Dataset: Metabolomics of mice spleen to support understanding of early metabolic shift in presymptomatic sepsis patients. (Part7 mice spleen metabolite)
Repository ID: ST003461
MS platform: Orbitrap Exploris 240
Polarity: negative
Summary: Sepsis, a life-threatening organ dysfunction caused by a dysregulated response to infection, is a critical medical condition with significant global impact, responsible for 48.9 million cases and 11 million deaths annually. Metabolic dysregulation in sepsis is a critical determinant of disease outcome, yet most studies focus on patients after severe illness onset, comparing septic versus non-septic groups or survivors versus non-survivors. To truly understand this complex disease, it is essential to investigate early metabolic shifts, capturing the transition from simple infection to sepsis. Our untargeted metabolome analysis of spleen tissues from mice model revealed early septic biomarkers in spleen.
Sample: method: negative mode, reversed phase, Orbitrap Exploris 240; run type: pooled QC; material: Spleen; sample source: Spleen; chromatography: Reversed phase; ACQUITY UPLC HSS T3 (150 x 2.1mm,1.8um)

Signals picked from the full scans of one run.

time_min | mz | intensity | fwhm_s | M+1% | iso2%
5.66 | 354.144 | 1.1e6 | 3 | 14 | 31
5.66 | 432.160 | 1.1e6 | 3 | 17 | -
5.68 | 279.135 | 2.2e6 | 3 | 13 | -
5.68 | 407.194 | 8.5e5 | 3 | 21 | -
5.69 | 217.119 | 1.3e7 | 3 | 10 | 1
5.69 | 435.246 | 8.6e5 | 3 | - | -
5.69 | 187.109 | 8.3e5 | 3 | 9 | -
5.69 | 331.112 | 6.5e5 | 3 | 13 | -
5.69 | 316.036 | 5.8e5 | 3 | - | -
5.73 | 541.263 | 2.1e6 | 3 | 25 | 5
5.73 | 316.188 | 1.3e6 | 3 | 15 | -
5.73 | 231.135 | 6.3e5 | 3 | - | -
5.75 | 244.130 | 3.4e6 | 3 | 11 | -
5.76 | 881.513 | 6.1e5 | 3 | 94 | -
5.76 | 225.897 | 5.4e5 | 7 | 4 | 31
5.77 | 273.109 | 6.1e5 | 3 | 13 | -
5.78 | 277.119 | 1.2e6 | 5 | 16 | -
5.78 | 279.135 | 6.6e5 | 3 | 16 | -
5.79 | 259.130 | 1.5e6 | 4 | 12 | -
5.80 | 235.109 | 8.6e6 | 3 | 13 | 1
5.80 | 218.103 | 5.2e6 | 3 | 9 | -
5.80 | 258.146 | 3.4e6 | 3 | 11 | -
5.80 | 332.096 | 1.3e6 | 3 | 11 | -
5.80 | 507.131 | 6.4e5 | 3 | 31 | -
5.80 | 454.220 | 5.7e5 | 3 | - | -
5.81 | 380.031 | 1.7e6 | 3 | 18 | 3
5.81 | 370.002 | 9.7e5 | 3 | 19 | 31
5.82 | 247.112 | 1.3e6 | 3 | 11 | -
5.85 | 187.109 | 3.9e6 | 3 | 9 | -
5.85 | 366.015 | 5.2e5 | 3 | - | -
5.86 | 221.093 | 4.9e6 | 3 | 10 | -
5.86 | 284.162 | 1.7e6 | 5 | 14 | -
5.86 | 245.114 | 7.5e5 | 3 | 11 | -
5.86 | 423.225 | 6.4e5 | 3 | - | -
5.87 | 201.124 | 6.0e7 | 3 | 10 | -
5.87 | 403.256 | 4.6e6 | 3 | 19 | -
5.87 | 492.145 | 3.2e6 | 3 | 25 | 30
5.87 | 502.174 | 3.1e6 | 3 | 23 | 3
5.87 | 658.300 | 2.9e6 | 3 | 39 | 7
5.87 | 301.050 | 7.4e5 | 3 | 13 | 21
5.87 | 202.079 | 7.1e5 | 4 | 14 | -
5.87 | 456.168 | 7.0e5 | 3 | - | -
5.87 | 325.989 | 6.8e5 | 4 | - | -
5.87 | 291.021 | 5.4e5 | 3 | 9 | 29
5.88 | 346.047 | 2.3e6 | 4 | 13 | 3
5.88 | 336.018 | 1.3e6 | 5 | 11 | 33
5.88 | 433.267 | 9.8e5 | 3 | 19 | -
5.88 | 486.179 | 6.7e5 | 3 | 30 | -
5.89 | 231.135 | 9.5e6 | 3 | 10 | 1
5.89 | 304.130 | 6.8e5 | 3 | 16 | -
5.90 | 471.208 | 1.0e6 | 3 | 20 | -
5.90 | 393.191 | 8.9e5 | 3 | 17 | 27
5.90 | 330.052 | 6.1e5 | 3 | - | -
5.91 | 318.110 | 6.5e5 | 3 | 14 | -
5.92 | 225.897 | 5.5e5 | 5 | - | -
5.95 | 302.136 | 7.9e5 | 3 | 11 | -
5.96 | 229.156 | 8.2e6 | 3 | 12 | 1
5.96 | 374.078 | 1.1e6 | 3 | 18 | -
5.96 | 172.991 | 7.4e5 | 3 | 7 | 4
5.96 | 364.049 | 7.2e5 | 3 | 17 | 33
5.96 | 286.177 | 6.9e5 | 3 | 15 | -
5.96 | 459.319 | 6.5e5 | 3 | - | -
5.97 | 835.433 | 6.7e5 | 3 | 44 | 13
5.99 | 259.130 | 1.3e7 | 3 | 12 | 1
5.99 | 330.204 | 1.1e6 | 3 | 16 | -
5.99 | 641.346 | 7.1e5 | 3 | 68 | -
5.99 | 373.123 | 6.2e5 | 3 | 15 | -
5.99 | 241.119 | 5.4e5 | 3 | 9 | -
6.02 | 245.114 | 7.3e6 | 3 | 10 | 1
6.02 | 227.104 | 6.0e6 | 3 | 10 | 1
6.02 | 359.107 | 8.1e5 | 3 | 11 | -
6.02 | 706.390 | 7.3e5 | 3 | 42 | 7
6.02 | 130.087 | 6.4e5 | 3 | - | -
6.03 | 300.193 | 6.2e5 | 3 | 14 | -
6.04 | 308.125 | 6.2e5 | 3 | 17 | 8
6.07 | 251.104 | 1.2e7 | 3 | 12 | 1
6.07 | 233.096 | 1.2e7 | 3 | 9 | 4
6.07 | 467.201 | 1.9e6 | 3 | 22 | 7
6.07 | 485.208 | 1.3e6 | 3 | 23 | -
6.07 | 293.151 | 1.2e6 | 3 | 13 | -
6.07 | 679.390 | 8.3e5 | 3 | 40 | -
6.07 | 347.089 | 8.1e5 | 3 | 11 | -
6.07 | 199.109 | 6.8e5 | 3 | 11 | -
6.08 | 467.263 | 4.9e6 | 3 | 22 | 4
6.08 | 503.215 | 5.7e5 | 2 | - | -
6.09 | 278.115 | 4.1e6 | 3 | 14 | -
6.10 | 146.939 | 9.9e5 | 22 | 2 | -
6.11 | 330.204 | 1.5e7 | 3 | 17 | 2
6.11 | 444.196 | 2.4e6 | 3 | 17 | -
6.11 | 661.415 | 1.1e6 | 3 | 34 | -
6.11 | 628.848 | 8.9e5 | 3 | 73 | -
6.12 | 292.130 | 1.2e6 | 3 | 15 | -
6.13 | 676.332 | 1.5e6 | 3 | 38 | 10
6.13 | 221.093 | 1.3e6 | 3 | 12 | -
6.13 | 406.050 | 6.1e5 | 3 | - | -
6.14 | 261.128 | 5.3e6 | 3 | 12 | 4
6.15 | 260.104 | 9.0e6 | 3 | 14 | -
6.15 | 555.279 | 6.3e6 | 3 | 27 | 5
6.15 | 112.986 | 5.9e6 | 77 | - | -
6.15 | 227.140 | 1.3e6 | 15 | 11 | -
6.16 | 229.156 | 1.4e7 | 3 | 12 | 1
6.16 | 459.319 | 1.7e6 | 3 | 25 | -
6.16 | 203.082 | 1.1e6 | 3 | 10 | -
6.16 | 712.437 | 1.0e6 | 3 | 41 | -
6.16 | 293.151 | 9.0e5 | 3 | - | -
6.16 | 490.267 | 8.7e5 | 2 | - | -
6.19 | 190.054 | 8.9e6 | 3 | 7 | 4
6.19 | 427.220 | 2.1e6 | 3 | 21 | -
6.20 | 265.119 | 1.7e7 | 3 | 14 | 1
6.20 | 235.109 | 1.2e7 | 3 | 13 | 1
6.20 | 501.236 | 1.2e6 | 2 | 32 | -
6.20 | 456.181 | 9.8e5 | 3 | - | -
6.20 | 380.031 | 6.4e5 | 3 | 19 | -
6.20 | 426.171 | 6.0e5 | 3 | - | -
6.21 | 531.247 | 1.8e6 | 3 | 28 | -
6.21 | 379.112 | 1.0e6 | 3 | 17 | -
6.21 | 364.036 | 5.6e5 | 4 | - | -
6.22 | 272.162 | 1.3e6 | 3 | 12 | -
6.22 | 691.817 | 8.3e5 | 3 | 65 | -
6.23 | 798.917 | 7.7e5 | 3 | 92 | -
6.23 | 656.299 | 6.8e5 | 3 | 61 | -
6.25 | 261.128 | 9.2e5 | 3 | 13 | -
6.25 | 612.783 | 6.6e5 | 3 | 63 | -
6.26 | 293.114 | 2.5e6 | 3 | 15 | -
6.29 | 279.099 | 2.3e6 | 3 | 14 | -
6.29 | 261.088 | 1.6e6 | 3 | 15 | -
6.30 | 630.296 | 8.5e5 | 3 | 76 | -
6.30 | 273.146 | 8.0e5 | 3 | 11 | -
6.31 | 748.359 | 3.2e6 | 3 | 81 | -
6.32 | 530.356 | 5.4e5 | 3 | 34 | -
6.33 | 229.156 | 6.6e7 | 3 | 12 | 1
6.33 | 459.319 | 1.5e7 | 3 | 25 | 4
6.33 | 366.215 | 3.4e6 | 3 | 18 | 2
6.33 | 742.395 | 3.2e6 | 3 | 42 | 10
6.33 | 558.236 | 3.0e6 | 3 | 28 | 5
6.33 | 374.078 | 3.0e6 | 4 | 19 | -
6.33 | 548.207 | 2.0e6 | 3 | 37 | 29
6.33 | 741.896 | 1.0e6 | 3 | 33 | -
6.33 | 202.079 | 8.8e5 | 3 | 12 | -
6.33 | 329.081 | 8.3e5 | 3 | 13 | 25
6.33 | 297.143 | 6.3e5 | 3 | 13 | -
6.33 | 513.238 | 5.9e5 | 3 | 25 | 36
6.33 | 343.148 | 5.7e5 | 4 | 16 | -
6.34 | 364.049 | 1.3e6 | 5 | 16 | 33
6.34 | 267.081 | 8.7e5 | 3 | - | -
6.34 | 293.151 | 8.0e5 | 3 | 15 | -
6.34 | 378.203 | 6.6e5 | 3 | 25 | -
6.35 | 290.115 | 5.4e5 | 3 | - | -
6.37 | 317.126 | 5.4e5 | 3 | - | -
6.38 | 263.140 | 2.5e6 | 3 | 15 | -
6.38 | 327.135 | 8.4e5 | 3 | 18 | -
6.41 | 783.878 | 9.0e5 | 3 | 74 | -
6.42 | 391.116 | 2.2e6 | 3 | 14 | 4
6.42 | 277.123 | 1.5e6 | 3 | 13 | 5
6.42 | 274.120 | 1.4e6 | 3 | 14 | -
6.42 | 313.100 | 1.1e6 | 3 | 10 | 34
6.42 | 340.118 | 5.6e5 | 3 | - | -
6.43 | 261.128 | 1.5e6 | 3 | 12 | 4
6.45 | 293.151 | 4.1e6 | 3 | 16 | -
6.45 | 765.932 | 2.1e6 | 3 | 85 | -
6.45 | 146.939 | 9.2e5 | 20 | - | -
6.45 | 407.144 | 5.9e5 | 3 | 15 | -
6.46 | 470.262 | 9.0e5 | 3 | 26 | -
6.48 | 243.171 | 3.1e6 | 3 | 12 | -
6.49 | 332.165 | 2.6e6 | 3 | 14 | 3
6.49 | 446.158 | 6.5e5 | 3 | 20 | -
6.51 | 261.128 | 3.6e6 | 3 | 10 | 4
6.51 | 406.050 | 6.3e5 | 3 | 17 | -
6.52 | 525.276 | 9.4e5 | 2 | 26 | -
6.53 | 263.140 | 1.5e7 | 3 | 15 | 1
6.53 | 527.288 | 2.9e6 | 3 | 31 | -
6.53 | 408.063 | 1.6e6 | 3 | 20 | -
6.53 | 398.034 | 8.0e5 | 3 | 19 | 31
6.53 | 230.997 | 6.1e5 | 3 | - | -
6.53 | 377.133 | 5.2e5 | 3 | - | -
6.54 | 295.112 | 1.3e6 | 3 | 13 | 3
6.55 | 449.204 | 5.9e5 | 6 | 27 | 5
6.57 | 444.197 | 8.2e5 | 3 | 20 | -
6.58 | 330.204 | 1.6e6 | 3 | 15 | -
6.58 | 302.151 | 1.4e6 | 3 | 18 | -
6.59 | 327.135 | 2.3e6 | 3 | 21 | -
6.60 | 243.171 | 1.2e7 | 3 | 13 | 1
6.60 | 588.398 | 3.0e6 | 3 | 31 | -
6.60 | 458.212 | 2.9e6 | 3 | 20 | -
6.60 | 380.196 | 2.6e6 | 3 | 16 | 32
6.60 | 388.094 | 1.9e6 | 3 | 16 | -
6.60 | 487.351 | 1.6e6 | 3 | 27 | -
6.60 | 390.225 | 1.3e6 | 3 | 16 | -
6.60 | 300.193 | 9.8e5 | 3 | 13 | -
6.60 | 378.065 | 8.7e5 | 3 | 16 | 32
6.60 | 407.215 | 7.1e5 | 3 | 17 | -
6.60 | 344.219 | 7.0e5 | 3 | 15 | -
6.60 | 286.177 | 5.6e5 | 3 | 21 | -
6.61 | 371.266 | 2.1e6 | 3 | 18 | -
6.61 | 530.188 | 6.1e5 | 3 | 26 | -
6.63 | 399.273 | 2.7e6 | 3 | 19 | -
6.67 | 328.224 | 6.3e6 | 3 | 17 | 2
6.67 | 442.217 | 2.2e6 | 3 | 19 | 3
6.67 | 657.456 | 1.5e6 | 3 | 35 | -
6.67 | 364.201 | 6.4e5 | 3 | 16 | 33
6.68 | 572.404 | 9.8e5 | 3 | 34 | -
6.69 | 243.171 | 5.0e6 | 3 | 12 | -
6.69 | 388.094 | 9.5e5 | 3 | 18 | -
6.69 | 261.125 | 9.1e5 | 3 | 14 | -
6.69 | 487.351 | 5.5e5 | 3 | - | -
6.69 | 378.065 | 5.2e5 | 3 | - | -
6.70 | 295.112 | 2.5e6 | 3 | 14 | -
6.70 | 440.035 | 5.5e5 | 3 | 24 | -
6.73 | 273.146 | 7.1e5 | 3 | 12 | -
6.75 | 259.130 | 1.3e6 | 3 | 11 | -
6.77 | 277.156 | 3.1e6 | 3 | 16 | -
6.77 | 422.078 | 7.4e5 | 3 | 22 | -
6.80 | 206.973 | 7.6e5 | 60 | - | -
6.81 | 328.224 | 1.2e6 | 3 | 15 | -
6.81 | 442.217 | 6.4e5 | 3 | 22 | -
6.83 | 316.167 | 8.7e5 | 3 | 19 | -
6.84 | 463.199 | 1.4e6 | 3 | 26 | 4
6.85 | 277.156 | 1.6e7 | 3 | 16 | 2
6.85 | 422.078 | 3.0e6 | 3 | 18 | 4
6.85 | 555.319 | 3.0e6 | 3 | 33 | 6
6.85 | 412.050 | 1.6e6 | 3 | 19 | 31
6.85 | 391.149 | 6.6e5 | 3 | 20 | -
6.85 | 186.114 | 6.2e5 | 3 | 11 | -
6.85 | 654.237 | 6.1e5 | 3 | 46 | -
6.85 | 644.208 | 6.0e5 | 3 | 39 | 34
6.86 | 624.268 | 7.3e5 | 3 | 34 | -
6.90 | 135.902 | 7.4e5 | 28 | - | -
6.93 | 311.140 | 1.3e6 | 3 | 19 | -
6.94 | 316.167 | 1.0e6 | 3 | 19 | -
6.97 | 792.364 | 1.3e6 | 4 | 95 | -
6.97 | 449.254 | 5.9e5 | 3 | 21 | 32
6.98 | 527.270 | 1.2e6 | 3 | 26 | -
6.98 | 245.097 | 9.5e5 | 3 | 9 | -
6.99 | 146.939 | 1.1e6 | 21 | - | -
7.00 | 342.240 | 1.1e7 | 3 | 19 | 2
7.00 | 456.233 | 4.4e6 | 3 | 20 | 3
7.00 | 685.487 | 4.3e6 | 3 | 40 | 9
7.00 | 378.217 | 1.1e6 | 3 | 17 | 29
7.00 | 405.236 | 6.6e5 | 3 | 24 | -
7.17 | 626.339 | 1.9e6 | 3 | 34 | 6
7.17 | 548.323 | 1.0e6 | 3 | 26 | 31
7.17 | 146.939 | 1.0e6 | 30 | - | -
7.17 | 575.342 | 8.8e5 | 3 | 35 | -
7.17 | 558.351 | 6.5e5 | 3 | 30 | -
7.17 | 571.329 | 6.3e5 | 3 | 31 | -
7.17 | 512.346 | 5.3e5 | 3 | 28 | -
7.20 | 135.902 | 7.7e5 | 15 | 3 | 33
7.21 | 225.897 | 8.0e5 | 43 | - | -
7.23 | 298.943 | 3.3e6 | 3 | 4 | 4
7.24 | 138.020 | 9.6e5 | 3 | 7 | -
7.27 | 309.963 | 9.9e5 | 3 | 15 | 7
7.27 | 611.414 | 7.0e5 | 3 | 34 | 8
7.27 | 299.935 | 5.5e5 | 3 | 24 | 39
7.28 | 100.934 | 1.2e6 | 23 | - | -
7.29 | 187.098 | 2.9e6 | 3 | 10 | -
7.29 | 339.956 | 9.2e5 | 3 | 19 | 9
7.29 | 223.028 | 8.9e5 | 3 | - | -
7.32 | 171.103 | 7.8e5 | 3 | 9 | -
7.39 | 412.207 | 1.4e6 | 3 | 18 | 2
7.39 | 361.209 | 9.7e5 | 3 | 14 | -
7.39 | 344.219 | 9.1e5 | 3 | 19 | -
7.39 | 298.214 | 5.9e5 | 3 | 15 | -
7.39 | 334.191 | 5.8e5 | 3 | 15 | 31
7.41 | 625.430 | 1.7e6 | 3 | 35 | 8
7.41 | 671.436 | 1.2e6 | 3 | 35 | 8
7.41 | 223.028 | 1.1e6 | 3 | - | -
7.41 | 739.423 | 1.0e6 | 3 | 38 | -
7.41 | 661.407 | 8.3e5 | 3 | 37 | 40
7.41 | 688.426 | 7.4e5 | 3 | 37 | -
7.42 | 501.330 | 7.5e5 | 3 | 28 | 5
7.42 | 569.317 | 6.6e5 | 3 | 26 | 5
7.43 | 554.393 | 5.2e5 | 3 | 33 | -
7.62 | 145.931 | 1.0e6 | 80 | - | -
7.69 | 100.934 | 1.8e6 | 46 | - | -
7.73 | 242.176 | 2.4e6 | 3 | 14 | -
7.74 | 413.975 | 1.2e6 | 3 | 27 | 17
7.74 | 297.047 | 1.0e6 | 3 | - | -
7.75 | 68.996 | 1.7e6 | 31 | - | -
7.81 | 125.873 | 5.5e5 | 15 | - | -
7.83 | 383.982 | 6.8e6 | 3 | 24 | 11
7.83 | 373.953 | 2.5e6 | 3 | 20 | 43
7.83 | 396.960 | 5.8e5 | 3 | 28 | 16
7.97 | 293.176 | 7.4e5 | 3 | 26 | -
8.00 | 207.139 | 9.9e5 | 3 | 15 | -
8.02 | 125.873 | 8.7e5 | 11 | - | -
8.09 | 660.168 | 1.4e6 | 3 | 48 | 12
8.28 | 458.001 | 2.8e6 | 3 | 28 | 16
8.28 | 447.972 | 1.0e6 | 3 | 29 | 39
8.35 | 125.873 | 1.2e6 | 26 | - | -
8.35 | 227.894 | 6.7e5 | 58 | - | -
8.35 | 144.923 | 5.5e5 | 73 | - | -
8.51 | 235.926 | 2.2e6 | 69 | 5 | -
8.51 | 135.902 | 2.1e6 | 57 | - | -
8.51 | 215.869 | 1.3e6 | 52 | 3 | 60
8.51 | 125.873 | 1.3e6 | 19 | - | -
8.51 | 167.928 | 6.1e5 | 57 | - | -
8.52 | 265.148 | 3.8e6 | 3 | 12 | 4
8.52 | 225.897 | 1.9e6 | 57 | - | -
8.52 | 100.934 | 1.4e6 | 25 | - | -
8.52 | 211.918 | 1.1e6 | 57 | - | -
8.52 | 127.870 | 7.8e5 | 57 | - | -
8.58 | 297.153 | 2.1e6 | 8 | 18 | 5
8.68 | 145.931 | 2.1e6 | 68 | - | -
8.68 | 177.957 | 7.3e5 | 68 | - | -
8.69 | 221.947 | 1.5e6 | 68 | - | -
8.71 | 206.973 | 1.0e6 | 59 | - | -
8.71 | 137.899 | 6.5e5 | 57 | - | -
8.80 | 546.199 | 8.3e5 | 5 | 39 | -
8.81 | 474.301 | 1.4e6 | 3 | 29 | -
8.82 | 411.305 | 2.5e7 | 3 | 26 | 4
8.82 | 457.311 | 2.3e7 | 3 | 28 | 5
8.82 | 112.986 | 5.3e6 | 10 | 2 | -
8.82 | 823.619 | 3.2e6 | 3 | 50 | 15
8.82 | 525.299 | 2.6e6 | 3 | 30 | 5
8.82 | 68.996 | 2.5e6 | 9 | - | -
8.82 | 479.293 | 2.2e6 | 4 | 30 | 6
8.82 | 146.939 | 1.4e6 | 91 | 3 | -
8.82 | 447.282 | 1.3e6 | 3 | 25 | 29
8.82 | 845.600 | 9.6e5 | 3 | 56 | 17
8.82 | 511.230 | 9.4e5 | 3 | 36 | -
8.82 | 547.281 | 6.8e5 | 5 | 32 | -
8.82 | 723.482 | 6.6e5 | 3 | 54 | 14
8.82 | 876.530 | 6.2e5 | 3 | 67 | -
8.82 | 470.288 | 5.3e5 | 3 | 27 | -
8.83 | 556.228 | 1.9e6 | 5 | 55 | 14
8.86 | 309.174 | 3.2e6 | 4 | 15 | 2
8.94 | 532.020 | 1.8e6 | 3 | 38 | 21
8.94 | 100.934 | 1.6e6 | 16 | - | -
8.94 | 521.991 | 7.2e5 | 3 | 34 | 48
8.97 | 311.169 | 4.2e6 | 7 | 19 | 4
8.98 | 125.873 | 1.3e6 | 12 | - | -
9.07 | 353.200 | 2.1e6 | 4 | 21 | 4
9.09 | 100.934 | 1.6e6 | 7 | - | -
9.09 | 446.161 | 8.6e5 | 4 | 19 | -
9.09 | 436.132 | 8.1e5 | 4 | 24 | 34
9.19 | 421.227 | 4.2e6 | 4 | 23 | 3
9.20 | 397.227 | 1.1e6 | 4 | 22 | -
9.27 | 100.934 | 2.0e6 | 21 | - | -
9.27 | 398.072 | 6.6e5 | 3 | 16 | 66
9.28 | 441.253 | 8.0e5 | 3 | 22 | -
9.36 | 485.279 | 5.3e5 | 4 | 21 | -
9.42 | 293.179 | 1.8e6 | 3 | 16 | 5
9.45 | 125.873 | 1.5e6 | 71 | - | -
9.46 | 325.184 | 4.4e6 | 7 | 19 | 5
9.61 | 100.934 | 1.6e6 | 5 | - | -
9.62 | 145.931 | 2.7e6 | 73 | - | -
9.95 | 337.206 | 7.3e5 | 4 | 18 | -
10.04 | 339.200 | 1.9e6 | 7 | 21 | 5
10.04 | 68.996 | 1.4e6 | 38 | - | -
10.08 | 68.996 | 1.3e6 | 31 | - | -
10.45 | 100.934 | 1.9e6 | 49 | - | -
10.45 | 129.936 | 9.0e5 | 173 | - | -
10.61 | 100.934 | 2.0e6 | 8 | - | -
10.63 | 145.931 | 2.9e6 | 66 | - | -
10.69 | 135.902 | 2.7e6 | 132 | - | -
10.76 | 100.934 | 1.5e6 | 5 | - | -
10.78 | 68.996 | 1.3e6 | 61 | - | -
10.94 | 125.873 | 1.4e6 | 84 | - | -
11.09 | 100.934 | 1.8e6 | 22 | - | -
11.17 | 145.931 | 3.1e6 | 26 | - | -
11.17 | 135.902 | 2.8e6 | 49 | - | -
11.38 | 112.986 | 2.7e6 | 49 | - | -
11.44 | 100.934 | 1.7e6 | 24 | - | -
11.60 | 100.934 | 1.6e6 | 3 | - | -
11.68 | 68.996 | 1.2e6 | 21 | - | -
11.72 | 100.934 | 1.1e6 | 16 | - | -
11.94 | 100.934 | 1.7e6 | 6 | - | -
11.94 | 125.873 | 1.5e6 | 21 | - | -
11.94 | 129.936 | 8.5e5 | 28 | - | -
12.03 | 112.986 | 2.5e6 | 24 | - | -
12.03 | 68.996 | 1.3e6 | 121 | - | -
12.10 | 100.934 | 1.5e6 | 9 | - | -
12.44 | 145.931 | 3.6e6 | 56 | - | -
12.44 | 135.902 | 3.0e6 | 84 | - | -
12.44 | 100.934 | 1.9e6 | 19 | - | -
12.59 | 100.934 | 1.6e6 | 5 | - | -
12.68 | 100.934 | 1.0e6 | 5 | - | -
12.69 | 145.931 | 3.0e6 | 12 | - | -
12.77 | 125.873 | 1.6e6 | 73 | - | -
12.78 | 100.934 | 1.8e6 | 7 | - | -
12.89 | 100.934 | 9.2e5 | 5 | - | -
13.27 | 100.934 | 2.3e6 | 22 | - | -
13.27 | 125.873 | 1.5e6 | 21 | - | -
13.33 | 100.934 | 1.7e6 | 7 | - | -
13.43 | 100.934 | 1.6e6 | 3 | - | -
13.60 | 100.934 | 1.6e6 | 16 | - | -
13.77 | 100.934 | 1.7e6 | 9 | - | -
13.94 | 100.934 | 1.6e6 | 7 | - | -
14.11 | 100.934 | 2.7e6 | 7 | - | -
14.11 | 125.873 | 1.6e6 | 76 | - | -
14.12 | 145.931 | 4.0e6 | 91 | - | -
14.25 | 100.934 | 1.7e6 | 4 | - | -
14.43 | 100.934 | 2.5e6 | 5 | - | -
14.43 | 412.192 | 8.8e5 | 9 | 31 | -
14.47 | 68.996 | 1.5e6 | 36 | - | -
14.61 | 100.934 | 3.7e6 | 3 | - | -
14.77 | 100.934 | 2.2e6 | 9 | - | -
14.93 | 100.934 | 2.2e6 | 10 | - | -
